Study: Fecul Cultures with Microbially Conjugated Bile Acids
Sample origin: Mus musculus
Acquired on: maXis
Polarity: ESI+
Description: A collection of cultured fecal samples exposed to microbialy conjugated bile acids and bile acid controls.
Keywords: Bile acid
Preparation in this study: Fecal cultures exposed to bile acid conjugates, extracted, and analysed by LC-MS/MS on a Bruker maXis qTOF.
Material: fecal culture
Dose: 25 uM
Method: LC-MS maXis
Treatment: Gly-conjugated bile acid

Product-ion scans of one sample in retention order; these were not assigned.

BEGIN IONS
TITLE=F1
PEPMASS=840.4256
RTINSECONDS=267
159.0871 12
229.1508 72
230.1583 11
322.1521 29
328.2198 12
350.1465 100
351.1522 18
513.2084 75
514.2151 22
612.2747 32
END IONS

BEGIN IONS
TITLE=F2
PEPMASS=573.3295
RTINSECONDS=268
201.1194 12
229.1142 8
229.1515 100
230.1539 14
251.1467 3
366.1731 5
479.2566 3
566.2873 3
END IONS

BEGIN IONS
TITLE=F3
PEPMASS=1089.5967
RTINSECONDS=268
244.1302 11
300.1868 15
383.2234 100
384.2267 32
627.3442 74
628.3499 25
707.3702 29
790.4079 17
861.4346 9
1089.5967 91
END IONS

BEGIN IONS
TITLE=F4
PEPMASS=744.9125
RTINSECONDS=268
169.1329 18
229.1513 100
230.1560 8
437.2002 36
441.3085 19
550.2809 22
607.2994 8
625.3641 12
686.3917 8
742.4454 15
END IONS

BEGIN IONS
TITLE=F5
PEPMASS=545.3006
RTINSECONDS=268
136.0728 20
173.1251 62
201.1211 73
217.1315 17
229.1511 100
230.1549 14
245.1276 21
286.1731 21
300.1862 51
383.2220 78
END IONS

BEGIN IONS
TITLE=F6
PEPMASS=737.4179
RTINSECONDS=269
187.1411 10
215.1366 16
229.1521 100
230.1561 15
263.1425 7
264.1405 4
279.1315 10
330.1598 5
429.2271 4
737.4189 10
END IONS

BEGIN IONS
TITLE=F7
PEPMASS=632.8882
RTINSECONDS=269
187.1045 15
215.0991 5
229.1506 100
230.1536 16
END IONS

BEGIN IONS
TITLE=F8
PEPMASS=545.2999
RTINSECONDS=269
173.1257 73
201.1218 87
217.1325 17
229.1532 100
245.1260 19
286.1746 33
300.1908 53
383.2265 90
384.2292 20
399.2002 17
END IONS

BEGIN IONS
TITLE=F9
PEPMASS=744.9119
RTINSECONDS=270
169.1327 11
229.1528 100
230.1570 9
338.1304 11
409.2096 14
437.2006 62
438.2067 10
550.2815 25
607.3071 13
686.3978 9
END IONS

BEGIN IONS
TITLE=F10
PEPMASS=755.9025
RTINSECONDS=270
169.1312 9
229.1505 100
409.1992 13
437.2013 36
438.2018 8
550.2821 28
551.2814 10
686.3998 8
687.4003 12
755.9059 16
END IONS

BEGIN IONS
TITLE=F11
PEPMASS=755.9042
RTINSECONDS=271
229.1528 100
230.1568 16
264.1481 9
360.1919 9
437.2029 38
438.2029 14
550.2882 15
607.3034 12
686.3878 11
755.9015 18
END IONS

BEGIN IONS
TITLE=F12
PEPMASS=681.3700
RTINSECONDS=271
185.1638 8
213.1594 9
217.0780 15
229.1535 100
230.1632 12
231.1678 36
263.1427 10
296.1284 10
324.2241 8
360.1991 14
END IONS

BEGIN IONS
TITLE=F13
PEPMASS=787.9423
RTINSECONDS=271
187.1396 11
215.1374 25
229.1517 100
230.1529 11
342.2387 4
431.2026 6
438.1948 4
439.2974 7
674.3579 4
787.9348 10
END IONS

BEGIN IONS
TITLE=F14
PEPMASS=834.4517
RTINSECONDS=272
187.1073 40
229.1530 100
231.1707 64
245.1125 79
248.1215 57
339.2026 49
392.1932 36
555.3124 64
640.3647 84
641.3651 66
END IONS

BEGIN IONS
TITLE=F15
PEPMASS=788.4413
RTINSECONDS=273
187.1426 15
215.1360 18
229.1529 100
230.1564 14
316.1849 8
431.2122 5
439.2885 6
512.2693 4
530.2756 5
788.4429 9
END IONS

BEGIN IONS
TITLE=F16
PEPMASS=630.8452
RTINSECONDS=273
170.0805 2
187.1046 24
199.1768 2
215.1023 9
227.1706 3
229.1520 100
230.1533 15
292.1279 2
630.8372 4
END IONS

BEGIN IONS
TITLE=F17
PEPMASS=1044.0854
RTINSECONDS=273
245.1112 100
246.1163 9
373.1700 12
535.3149 5
583.3195 12
827.4304 51
828.4256 24
829.4295 4
926.5092 3
1044.0771 5
END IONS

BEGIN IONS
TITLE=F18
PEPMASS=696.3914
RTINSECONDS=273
200.1372 31
228.1297 16
229.1530 9
245.1110 100
246.1132 13
295.1428 18
394.2068 10
455.2609 10
583.3190 19
584.3214 9
END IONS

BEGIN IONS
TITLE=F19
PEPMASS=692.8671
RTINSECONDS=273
120.0766 14
200.1376 43
228.1309 23
245.1088 100
267.1448 29
295.1403 38
394.2086 21
455.2566 17
465.2465 12
583.3113 29
END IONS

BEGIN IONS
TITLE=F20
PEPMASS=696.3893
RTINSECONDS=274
200.1379 25
228.1322 16
245.1116 100
246.1131 11
295.1415 6
342.1798 8
455.2616 5
583.3213 19
584.3323 9
682.3928 4
END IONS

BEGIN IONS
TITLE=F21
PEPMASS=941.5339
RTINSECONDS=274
187.1092 29
200.1488 19
215.1394 22
244.1187 18
274.1159 18
292.1319 22
421.1710 58
441.3002 36
442.2944 17
941.5289 100
END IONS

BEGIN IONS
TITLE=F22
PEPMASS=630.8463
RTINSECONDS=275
86.0992 8
136.0730 11
187.1058 25
211.1420 7
215.1008 9
229.1525 100
230.1535 8
231.1669 20
292.1258 8
421.1624 8
END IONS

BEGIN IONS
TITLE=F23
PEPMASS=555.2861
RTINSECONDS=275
120.0783 100
121.0833 20
217.1277 29
219.1467 51
223.1034 96
224.1085 20
227.1005 35
247.1405 33
326.1657 33
471.2177 50
END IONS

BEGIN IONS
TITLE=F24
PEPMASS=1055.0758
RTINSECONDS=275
245.1102 100
246.1126 28
588.3108 12
647.2985 11
827.4373 26
828.4351 19
969.5189 15
1044.0756 14
1052.5471 43
1053.5544 31
END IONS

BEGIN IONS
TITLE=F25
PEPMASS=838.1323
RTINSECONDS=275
245.1111 100
246.1136 12
455.2594 7
475.2130 5
583.3166 14
584.3167 8
638.3609 6
653.3495 20
654.3549 8
827.4340 5
END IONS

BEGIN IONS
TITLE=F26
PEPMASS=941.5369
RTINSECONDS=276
215.1350 20
292.1225 13
421.1688 40
441.2994 27
442.3033 12
463.2496 13
730.3615 15
787.4009 20
898.5498 12
941.5276 100
END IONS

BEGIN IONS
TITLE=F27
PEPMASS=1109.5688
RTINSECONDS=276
471.2172 11
548.2684 63
549.2780 22
562.3084 13
792.3927 63
793.4021 33
794.3903 13
864.4319 13
887.4681 21
1109.5715 100
END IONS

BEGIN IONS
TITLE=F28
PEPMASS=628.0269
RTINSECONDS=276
86.0969 20
136.0746 38
187.1027 34
197.1271 16
229.1528 100
231.1683 62
245.1111 17
292.1319 52
404.1498 19
421.1685 36
END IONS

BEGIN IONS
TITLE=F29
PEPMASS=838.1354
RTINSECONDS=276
245.1106 100
246.1124 10
247.1076 7
342.1811 5
583.3264 15
584.3219 10
624.3777 5
653.3620 19
654.3588 9
827.4258 9
END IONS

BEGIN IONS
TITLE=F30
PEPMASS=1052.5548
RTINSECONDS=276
245.1126 100
344.1819 44
583.3279 14
588.3049 86
589.3054 27
659.3361 16
709.3716 16
710.3730 14
827.4185 24
1052.5472 70
END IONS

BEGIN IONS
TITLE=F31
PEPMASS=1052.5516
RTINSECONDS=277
245.1105 100
344.1770 54
465.2442 28
583.3224 24
588.2992 85
589.3033 43
659.3351 27
709.3638 29
827.4220 25
1052.5403 61
END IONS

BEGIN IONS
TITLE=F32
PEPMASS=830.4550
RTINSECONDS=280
175.1044 57
200.1371 55
228.1323 53
322.1413 100
342.1790 20
583.3213 59
630.3676 19
630.8757 18
647.2975 42
648.3040 35
END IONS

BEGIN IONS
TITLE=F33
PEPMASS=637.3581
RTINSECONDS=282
84.0469 9
127.0873 7
187.1074 13
188.1110 7
215.1084 9
229.1510 9
243.1664 100
244.1680 10
279.1222 8
358.1813 9
END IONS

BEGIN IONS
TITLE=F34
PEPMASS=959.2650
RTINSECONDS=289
230.1169 10
245.1097 100
300.1855 14
342.1777 24
409.2418 15
455.2674 11
583.3181 32
584.3192 30
827.4144 11
828.4084 11
END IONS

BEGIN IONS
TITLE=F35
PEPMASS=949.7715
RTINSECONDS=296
245.1116 100
286.1747 6
340.1632 9
583.3289 19
584.3194 9
638.2548 6
638.3456 6
827.4236 16
828.4303 7
853.2816 6
END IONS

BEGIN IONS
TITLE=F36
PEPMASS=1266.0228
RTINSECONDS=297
245.1106 100
246.1156 9
373.1638 7
583.3293 14
584.3261 8
707.3746 7
827.4335 27
828.4354 8
829.4372 5
926.4868 7
END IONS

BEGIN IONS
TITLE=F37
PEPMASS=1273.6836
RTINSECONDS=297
245.1091 100
246.1144 7
325.1611 9
373.1716 8
827.4208 18
828.4119 7
1122.2986 7
1257.3868 8
1265.7131 7
1266.3451 17
END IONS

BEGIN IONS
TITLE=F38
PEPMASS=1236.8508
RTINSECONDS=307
353.2467 5
389.2661 12
424.3032 100
425.3060 26
813.5488 25
814.5558 13
830.5759 24
831.5780 15
832.5848 5
835.5322 9
END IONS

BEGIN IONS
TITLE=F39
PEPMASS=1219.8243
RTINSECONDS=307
353.2453 34
354.2484 10
371.2560 18
389.2648 91
390.2695 24
407.2776 11
795.5392 9
813.5472 100
814.5515 50
815.5525 12
END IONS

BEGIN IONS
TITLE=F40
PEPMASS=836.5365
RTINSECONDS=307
353.2443 3
371.2580 3
389.2653 2
429.2574 100
430.2608 31
431.2623 6
447.2679 27
448.2716 9
449.2777 2
836.5433 3
END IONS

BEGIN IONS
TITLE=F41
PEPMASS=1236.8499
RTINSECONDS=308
353.2441 7
389.2661 13
407.2775 7
424.3028 100
425.3064 27
813.5479 27
814.5530 12
830.5771 28
831.5753 15
835.5347 11
END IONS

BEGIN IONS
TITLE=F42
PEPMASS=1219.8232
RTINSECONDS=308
353.2465 38
354.2484 5
371.2570 16
389.2658 94
390.2695 25
407.2780 18
795.5367 8
813.5497 100
814.5555 55
815.5594 17
END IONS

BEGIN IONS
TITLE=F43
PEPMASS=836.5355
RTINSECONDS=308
353.2446 3
354.2508 2
391.2693 2
429.2584 100
430.2598 29
431.2654 5
447.2691 23
448.2700 7
836.5359 4
END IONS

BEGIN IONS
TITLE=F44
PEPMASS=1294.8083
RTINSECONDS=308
424.3061 8
429.2599 6
830.5805 9
831.5839 9
835.5323 100
836.5382 49
837.5396 13
888.5336 10
890.5356 5
893.4918 7
END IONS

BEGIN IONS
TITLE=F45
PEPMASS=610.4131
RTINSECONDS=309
245.1511 9
271.1671 10
335.2362 23
353.2445 100
354.2467 19
355.2523 6
371.2556 40
372.2567 10
389.2664 51
390.2696 11
END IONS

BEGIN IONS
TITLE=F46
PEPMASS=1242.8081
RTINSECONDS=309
424.3016 38
425.3063 24
426.3068 10
429.2586 54
430.2621 11
447.2694 13
814.5473 9
835.5289 100
836.5334 65
837.5320 19
END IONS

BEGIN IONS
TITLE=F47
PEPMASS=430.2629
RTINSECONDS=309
171.0866 20
193.1139 19
223.1541 26
275.1730 18
287.1961 26
335.2354 27
336.2332 23
353.2394 60
372.2468 24
430.2650 100
END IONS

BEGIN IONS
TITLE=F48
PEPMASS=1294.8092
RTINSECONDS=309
424.3069 8
429.2610 10
830.5795 8
831.5886 7
835.5365 100
836.5389 53
837.5427 12
888.5413 6
889.5372 5
893.4932 7
END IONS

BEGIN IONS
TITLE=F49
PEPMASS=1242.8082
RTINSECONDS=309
424.3014 27
425.3061 25
426.3141 9
429.2597 46
430.2637 10
447.2663 8
831.5823 9
835.5280 100
836.5310 60
837.5349 13
END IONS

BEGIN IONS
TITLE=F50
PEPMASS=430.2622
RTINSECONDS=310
93.0673 25
123.0808 17
129.0719 19
184.1201 19
186.1016 16
186.1267 16
197.1248 25
245.1424 20
353.2473 44
430.2647 100
END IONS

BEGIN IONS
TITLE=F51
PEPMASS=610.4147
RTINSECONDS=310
271.1693 18
335.2357 23
336.2352 10
353.2438 100
354.2496 29
355.2453 10
371.2585 59
372.2584 17
389.2685 48
390.2712 13
END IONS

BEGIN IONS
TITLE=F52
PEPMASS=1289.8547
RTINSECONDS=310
424.3045 88
425.3101 15
447.2727 12
813.5417 19
814.5543 15
830.5825 85
831.5798 56
832.5923 12
835.5405 100
836.5411 13
END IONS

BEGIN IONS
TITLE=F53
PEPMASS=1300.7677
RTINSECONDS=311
487.2166 30
488.2197 27
489.2188 13
835.5273 21
836.5206 33
837.5327 15
890.5300 14
893.4915 100
894.4913 50
895.4914 47
END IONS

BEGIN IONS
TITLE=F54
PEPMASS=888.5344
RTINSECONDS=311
389.2650 6
429.2588 100
430.2614 29
447.2689 31
448.2690 12
479.2209 9
487.2145 20
589.3104 6
835.5298 38
836.5079 7
END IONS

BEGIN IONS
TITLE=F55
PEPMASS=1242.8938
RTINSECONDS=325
373.2693 14
426.3181 96
427.3204 23
817.5782 100
818.5814 54
819.5836 14
834.6039 53
835.6079 30
836.6110 8
839.5598 9
END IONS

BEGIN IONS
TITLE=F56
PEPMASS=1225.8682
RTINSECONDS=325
355.2592 13
356.2644 3
373.2704 51
374.2745 12
391.2817 6
799.5668 10
800.5701 6
817.5769 100
818.5816 51
819.5862 14
END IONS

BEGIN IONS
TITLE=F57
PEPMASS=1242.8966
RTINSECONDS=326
373.2712 15
426.3181 92
427.3216 25
817.5780 100
818.5817 51
819.5867 14
834.6054 55
835.6091 30
836.6120 8
839.5627 9
END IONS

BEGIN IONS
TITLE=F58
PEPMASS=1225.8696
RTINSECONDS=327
355.2607 21
356.2642 5
373.2712 79
374.2756 18
391.2802 11
799.5695 13
800.5728 7
817.5806 100
818.5838 55
819.5876 13
END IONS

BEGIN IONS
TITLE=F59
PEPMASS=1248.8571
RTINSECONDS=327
373.2701 14
426.3178 39
427.3221 32
431.2747 66
432.2754 19
818.5803 27
819.5804 26
839.5590 100
840.5660 55
841.5627 14
END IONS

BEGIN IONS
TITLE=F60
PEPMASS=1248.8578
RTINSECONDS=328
373.2734 13
426.3235 28
427.3225 31
431.2743 44
817.5787 14
818.5864 29
819.5867 23
839.5627 100
840.5649 50
841.5710 19
END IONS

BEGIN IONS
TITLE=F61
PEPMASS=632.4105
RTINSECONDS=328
223.0950 4
355.2602 100
356.2651 18
373.2722 24
374.2719 12
376.2847 6
431.2728 22
447.2448 4
465.2492 12
466.2454 5
END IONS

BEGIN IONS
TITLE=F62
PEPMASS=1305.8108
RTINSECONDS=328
489.2321 66
490.2323 12
839.5584 65
840.5657 80
841.5640 23
842.5750 13
897.5153 100
898.5227 71
899.5197 37
900.5163 14
END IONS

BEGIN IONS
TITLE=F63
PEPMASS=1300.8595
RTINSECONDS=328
431.2766 10
432.2758 3
484.3280 3
489.2271 4
839.5613 100
840.5651 48
841.5749 13
892.5597 8
894.5548 3
897.5240 14
END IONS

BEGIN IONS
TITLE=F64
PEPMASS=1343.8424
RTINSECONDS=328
431.2740 3
529.2604 5
839.5603 100
840.5624 45
841.5737 15
842.5635 6
937.5482 6
938.5355 5
END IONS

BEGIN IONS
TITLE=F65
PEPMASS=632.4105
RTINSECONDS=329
159.1151 5
223.0927 9
355.2597 100
356.2667 12
373.2721 27
374.2754 14
375.2871 6
431.2739 15
465.2564 8
632.4041 5
END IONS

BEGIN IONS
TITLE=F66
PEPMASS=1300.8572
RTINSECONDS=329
431.2804 7
484.3176 3
489.2321 7
839.5630 100
840.5662 53
841.5742 12
892.5693 6
893.5662 4
894.5589 3
897.5242 19
END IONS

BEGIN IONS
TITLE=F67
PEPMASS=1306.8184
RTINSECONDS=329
489.2318 50
490.2315 15
491.2275 17
839.5610 31
840.5646 28
841.5631 11
897.5178 100
898.5251 62
899.5170 48
900.5146 19
END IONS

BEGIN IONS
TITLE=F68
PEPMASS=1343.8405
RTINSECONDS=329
431.2695 3
432.2820 3
529.2538 3
837.5218 3
839.5610 100
840.5623 59
841.5696 11
1056.6642 3
1125.2615 2
1277.3484 3
END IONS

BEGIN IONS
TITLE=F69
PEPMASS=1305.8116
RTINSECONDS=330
489.2310 53
490.2309 20
491.2293 25
839.5569 47
840.5617 44
841.5632 20
897.5206 100
898.5198 52
899.5154 39
900.5277 15
END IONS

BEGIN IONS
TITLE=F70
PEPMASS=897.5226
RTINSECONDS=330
169.1230 5
431.2749 33
432.2811 9
453.2597 7
487.2116 10
489.2350 100
490.2397 23
491.2342 42
492.2420 6
840.5645 7
END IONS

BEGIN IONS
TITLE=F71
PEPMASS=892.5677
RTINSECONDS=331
193.1193 7
204.0839 6
397.2063 7
431.2727 100
432.2769 19
449.2958 9
487.2080 9
489.2386 19
839.5399 17
840.5729 9
END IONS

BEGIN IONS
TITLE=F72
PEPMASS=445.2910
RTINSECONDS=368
95.0418 6
111.0827 8
115.0726 6
135.0018 7
181.0809 6
193.0643 6
203.0331 6
290.0348 7
313.1670 7
445.2918 100
END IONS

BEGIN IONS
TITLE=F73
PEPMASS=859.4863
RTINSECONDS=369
369.2793 24
370.2845 6
387.2906 55
388.2888 11
405.2993 9
423.3110 5
437.1914 100
438.1966 14
439.1959 5
440.3385 18
END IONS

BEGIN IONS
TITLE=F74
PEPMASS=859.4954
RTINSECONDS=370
369.2756 65
370.2812 13
387.2868 100
388.2920 14
405.2963 22
423.3042 8
437.1917 50
438.1966 12
440.3362 33
441.3317 7
END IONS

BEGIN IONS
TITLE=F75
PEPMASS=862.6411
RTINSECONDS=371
369.2764 74
370.2825 14
387.2875 100
388.2926 41
405.2986 17
437.1907 13
438.1936 10
440.3395 40
442.3412 10
445.2947 20
END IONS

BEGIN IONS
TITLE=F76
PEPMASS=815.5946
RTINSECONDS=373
337.2439 5
338.2485 4
357.2767 6
369.2743 100
370.2820 23
387.2856 62
388.2911 15
389.2948 3
405.2992 7
425.2205 2
END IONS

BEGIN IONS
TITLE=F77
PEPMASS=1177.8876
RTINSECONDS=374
357.2760 94
358.2796 25
375.2863 44
376.2898 12
393.2970 6
767.5751 11
768.5790 6
785.5852 100
786.5882 56
787.5919 15
END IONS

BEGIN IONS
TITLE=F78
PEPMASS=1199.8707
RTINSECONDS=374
415.2786 100
416.2824 25
417.2867 4
433.2900 17
434.2934 4
807.5690 87
808.5733 48
809.5744 13
810.5856 2
END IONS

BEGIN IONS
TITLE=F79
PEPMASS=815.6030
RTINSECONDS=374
319.2450 3
337.2462 12
357.2716 8
369.2756 100
370.2788 18
371.2839 4
387.2865 67
388.2882 14
389.2889 4
405.2959 7
END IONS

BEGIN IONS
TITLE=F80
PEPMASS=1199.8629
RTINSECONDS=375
415.2780 95
416.2818 23
417.2858 3
433.2894 15
434.2926 3
807.5694 100
808.5734 55
809.5774 14
810.5761 2
END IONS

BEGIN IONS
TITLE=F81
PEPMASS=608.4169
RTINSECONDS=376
195.1393 5
339.2637 14
357.2760 100
358.2761 25
359.2866 7
412.2706 5
449.2492 8
450.2532 5
467.2656 7
590.3990 7
END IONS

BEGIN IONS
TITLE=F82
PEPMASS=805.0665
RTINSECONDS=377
357.2787 7
358.2808 3
375.2882 3
410.3239 6
415.2818 100
416.2856 17
433.2905 16
434.2982 4
608.4120 3
END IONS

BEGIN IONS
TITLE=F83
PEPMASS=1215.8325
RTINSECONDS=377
431.2521 33
432.2611 4
433.2563 8
823.5321 100
824.5342 55
825.5434 18
826.5210 3
827.5583 3
END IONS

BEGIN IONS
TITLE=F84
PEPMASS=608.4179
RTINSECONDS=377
175.1389 6
215.1628 11
340.2687 6
357.2773 100
358.2790 35
359.2839 10
415.2786 5
431.2400 6
449.2449 8
467.2653 9
END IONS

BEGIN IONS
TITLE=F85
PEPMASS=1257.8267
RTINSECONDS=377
473.2362 100
474.2403 20
475.2324 32
476.2346 5
808.5695 3
829.5638 3
865.5273 25
866.5311 13
867.5284 9
868.5381 3
END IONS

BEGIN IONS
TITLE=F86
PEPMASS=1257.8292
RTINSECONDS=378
473.2394 100
474.2435 31
475.2386 31
476.2399 5
807.5912 3
829.5521 3
865.5323 20
866.5349 10
867.5433 8
868.5470 4
END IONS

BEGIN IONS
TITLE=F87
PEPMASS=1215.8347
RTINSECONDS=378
357.2807 3
431.2537 38
432.2480 5
433.2575 3
821.5128 3
821.5876 3
823.5359 100
824.5361 52
825.5500 9
826.5288 5
END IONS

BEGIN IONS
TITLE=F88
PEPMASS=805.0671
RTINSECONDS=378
357.2760 7
410.3232 5
413.2644 5
415.2795 100
416.2831 17
433.2916 18
434.2904 2
608.4185 3
END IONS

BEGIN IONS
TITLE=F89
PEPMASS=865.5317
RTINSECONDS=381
219.1763 4
408.3007 5
437.2523 14
441.2246 6
451.2312 6
471.2271 7
473.2385 100
474.2423 35
475.2344 17
476.2417 5
END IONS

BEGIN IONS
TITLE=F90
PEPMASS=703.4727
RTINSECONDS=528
137.0542 5
181.0812 5
184.0718 50
255.1205 4
335.2140 25
391.2415 20
392.2520 5
563.5056 14
564.5080 6
703.4685 100
END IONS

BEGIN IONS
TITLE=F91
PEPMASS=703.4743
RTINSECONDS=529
123.0382 3
184.0721 21
239.2369 3
335.2151 13
336.2176 3
339.1521 3
391.2436 11
563.4991 7
564.5032 4
703.4719 100
END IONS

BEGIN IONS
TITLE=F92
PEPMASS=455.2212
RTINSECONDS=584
123.0388 9
181.0817 8
189.0119 32
190.0193 17
193.1180 9
195.1033 10
209.0758 20
301.1435 55
413.2701 100
414.2781 35
END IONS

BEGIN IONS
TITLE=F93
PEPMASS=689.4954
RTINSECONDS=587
181.0819 7
193.0834 11
197.0777 8
295.1466 7
298.1291 8
311.1521 9
335.2129 20
386.1865 8
552.5365 7
689.4944 100
END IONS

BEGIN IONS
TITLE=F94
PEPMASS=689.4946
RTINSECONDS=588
123.0391 8
169.0506 5
193.0815 10
197.0737 7
293.1392 6
297.1302 7
313.1598 8
335.2154 13
391.2369 7
689.4987 100
END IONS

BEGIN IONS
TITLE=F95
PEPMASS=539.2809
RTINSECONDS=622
123.0369 19
137.0516 10
164.0742 11
193.0797 12
219.1322 10
237.1105 13
267.1127 13
282.2755 100
283.2840 30
295.1115 11
END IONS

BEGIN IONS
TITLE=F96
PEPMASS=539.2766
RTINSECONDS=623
121.0603 10
181.0805 12
223.0921 13
237.1130 10
267.1229 12
279.1271 13
281.2902 9
282.2805 100
283.2769 31
299.3023 29
END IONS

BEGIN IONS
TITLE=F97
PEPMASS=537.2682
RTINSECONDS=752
125.0210 9
179.0698 11
193.0862 11
238.1497 9
252.2665 16
264.2681 100
265.2701 21
282.2774 18
307.1859 10
535.3286 9
END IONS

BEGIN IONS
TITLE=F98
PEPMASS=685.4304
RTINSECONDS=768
121.0589 5
123.0438 7
147.9998 5
193.0835 5
195.0965 8
237.1034 10
251.1191 7
385.1763 5
395.1612 5
685.4321 100
END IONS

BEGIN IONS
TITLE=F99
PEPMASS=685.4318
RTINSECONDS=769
123.0421 4
179.0638 4
181.0855 4
193.0819 6
195.0974 6
207.0954 4
209.0783 6
253.1043 4
255.1181 4
685.4349 100
END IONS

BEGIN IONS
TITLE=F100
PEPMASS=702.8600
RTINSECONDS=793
81.0680 4
135.0036 9
158.9626 19
226.9490 100
227.9596 7
294.9372 8
362.9240 22
430.9127 8
563.5148 9
564.4989 4
END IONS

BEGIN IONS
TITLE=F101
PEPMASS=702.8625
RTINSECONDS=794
95.0862 4
137.0620 5
158.9624 24
226.9476 100
288.0808 4
294.2723 4
294.9323 4
362.9219 9
467.9481 4
563.4971 14
END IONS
